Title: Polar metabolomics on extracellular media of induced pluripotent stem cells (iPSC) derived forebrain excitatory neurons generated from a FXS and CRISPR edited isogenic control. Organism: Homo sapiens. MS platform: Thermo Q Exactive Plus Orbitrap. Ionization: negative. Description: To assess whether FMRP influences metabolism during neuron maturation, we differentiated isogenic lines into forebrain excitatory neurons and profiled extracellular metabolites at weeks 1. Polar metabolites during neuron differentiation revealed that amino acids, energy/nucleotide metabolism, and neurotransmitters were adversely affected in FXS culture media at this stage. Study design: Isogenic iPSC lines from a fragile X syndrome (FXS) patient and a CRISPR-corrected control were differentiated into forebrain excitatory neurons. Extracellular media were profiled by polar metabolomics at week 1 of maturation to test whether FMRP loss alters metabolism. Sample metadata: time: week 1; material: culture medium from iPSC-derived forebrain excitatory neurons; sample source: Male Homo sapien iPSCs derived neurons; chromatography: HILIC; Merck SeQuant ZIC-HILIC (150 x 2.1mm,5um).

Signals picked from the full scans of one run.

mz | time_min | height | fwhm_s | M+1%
166.009 | 8.90 | 5.0e4 | 19 | -
187.073 | 8.90 | 4.5e4 | 7 | -
235.067 | 8.90 | 3.8e4 | 13 | -
293.022 | 8.90 | 3.4e4 | 16 | -
90.970 | 8.93 | 2.5e5 | 62 | -
199.985 | 8.93 | 5.1e4 | 19 | -
192.077 | 8.93 | 3.5e4 | 6 | -
117.020 | 8.95 | 1.4e5 | 12 | -
192.051 | 8.95 | 6.6e4 | 90 | -
98.035 | 8.95 | 6.6e4 | 12 | -
180.077 | 8.95 | 5.9e4 | 57 | -
137.046 | 8.95 | 5.9e4 | 10 | -
143.035 | 8.95 | 5.5e4 | 10 | -
115.029 | 8.95 | 5.1e4 | 32 | -
264.073 | 8.95 | 4.9e4 | 10 | -
149.035 | 8.95 | 4.4e4 | 9 | -
108.032 | 8.95 | 4.4e4 | 12 | -
144.019 | 8.95 | 4.2e4 | 9 | -
231.981 | 8.95 | 4.1e4 | 13 | -
94.040 | 8.95 | 4.1e4 | 7 | -
231.088 | 8.95 | 3.2e4 | 4 | -
131.081 | 8.95 | 3.1e4 | 9 | -
268.095 | 8.95 | 3.0e4 | 4 | -
184.007 | 8.97 | 5.6e4 | 26 | -
140.071 | 8.97 | 3.4e4 | 19 | -
132.029 | 9.00 | 7.2e4 | 15 | -
91.049 | 9.00 | 5.1e4 | 13 | -
158.025 | 9.02 | 3.3e4 | 7 | -
123.901 | 9.02 | 3.1e4 | 10 | -
90.026 | 9.05 | 3.5e4 | 30 | -
74.992 | 9.07 | 1.5e5 | 62 | -
216.036 | 9.07 | 6.5e4 | 31 | -
140.977 | 9.07 | 3.0e4 | 28 | -
122.966 | 9.10 | 4.3e4 | 31 | -
108.032 | 9.10 | 3.4e4 | 13 | -
174.954 | 9.10 | 3.3e4 | 10 | -
237.871 | 9.10 | 3.0e4 | 32 | -
117.020 | 9.12 | 1.2e5 | 12 | -
160.062 | 9.12 | 1.1e5 | 13 | -
104.024 | 9.12 | 7.6e4 | 12 | -
162.030 | 9.12 | 6.8e4 | 17 | -
98.035 | 9.12 | 6.2e4 | 12 | -
76.003 | 9.12 | 5.7e4 | 9 | -
115.014 | 9.12 | 5.1e4 | 13 | -
190.062 | 9.12 | 5.1e4 | 29 | -
84.019 | 9.12 | 5.0e4 | 10 | -
153.030 | 9.12 | 5.0e4 | 15 | -
203.057 | 9.12 | 4.9e4 | 16 | -
123.030 | 9.12 | 4.8e4 | 9 | -
149.035 | 9.12 | 4.7e4 | 15 | -
178.073 | 9.12 | 4.4e4 | 6 | -
163.050 | 9.12 | 4.3e4 | 6 | -
182.057 | 9.12 | 4.3e4 | 6 | -
187.073 | 9.12 | 4.3e4 | 13 | -
218.068 | 9.12 | 4.1e4 | 16 | -
141.029 | 9.12 | 4.0e4 | 9 | -
122.071 | 9.12 | 4.0e4 | 16 | -
97.003 | 9.12 | 3.9e4 | 10 | -
207.088 | 9.12 | 3.9e4 | 9 | -
144.019 | 9.12 | 3.9e4 | 9 | -
149.082 | 9.12 | 3.8e4 | 10 | -
155.045 | 9.12 | 3.8e4 | 19 | -
181.051 | 9.12 | 3.5e4 | 13 | -
170.071 | 9.12 | 3.4e4 | 10 | -
282.009 | 9.12 | 3.4e4 | 25 | -
256.084 | 9.12 | 3.2e4 | 4 | -
126.019 | 9.12 | 2.9e4 | 7 | -
137.046 | 9.14 | 5.9e4 | 16 | -
79.029 | 9.14 | 5.3e4 | 23 | -
232.924 | 9.14 | 4.1e4 | 35 | -
197.057 | 9.14 | 3.4e4 | 6 | -
135.038 | 9.14 | 3.1e4 | 13 | -
176.043 | 9.17 | 2.3e5 | 55 | -
94.040 | 9.17 | 6.1e4 | 12 | -
228.932 | 9.17 | 5.8e4 | 26 | -
234.035 | 9.17 | 3.9e4 | 26 | -
194.042 | 9.17 | 3.8e4 | 22 | -
262.908 | 9.17 | 3.1e4 | 22 | -
276.073 | 9.17 | 3.0e4 | 11 | -
154.946 | 9.19 | 1.7e5 | 29 | -
162.959 | 9.19 | 1.1e5 | 28 | -
173.957 | 9.19 | 5.1e4 | 26 | -
240.871 | 9.19 | 4.0e4 | 33 | -
78.966 | 9.19 | 3.7e4 | 64 | -
123.901 | 9.19 | 3.0e4 | 12 | -
232.083 | 9.20 | 6.3e4 | 18 | -
194.905 | 9.22 | 8.6e4 | 33 | -
316.065 | 9.22 | 6.5e4 | 12 | 7
115.050 | 9.22 | 4.1e4 | 20 | -
90.932 | 9.22 | 4.0e4 | 45 | -
78.958 | 9.22 | 3.5e4 | 28 | -
94.003 | 9.24 | 1.1e5 | 13 | -
220.083 | 9.24 | 4.7e4 | 11 | -
146.046 | 9.24 | 4.3e4 | 6 | -
219.088 | 9.24 | 3.8e4 | 13 | -
170.081 | 9.24 | 3.4e4 | 39 | -
165.074 | 9.26 | 3.7e4 | 25 | -
196.935 | 9.26 | 3.7e4 | 23 | -
117.018 | 9.29 | 1.7e5 | 13 | -
190.017 | 9.29 | 1.2e5 | 20 | -
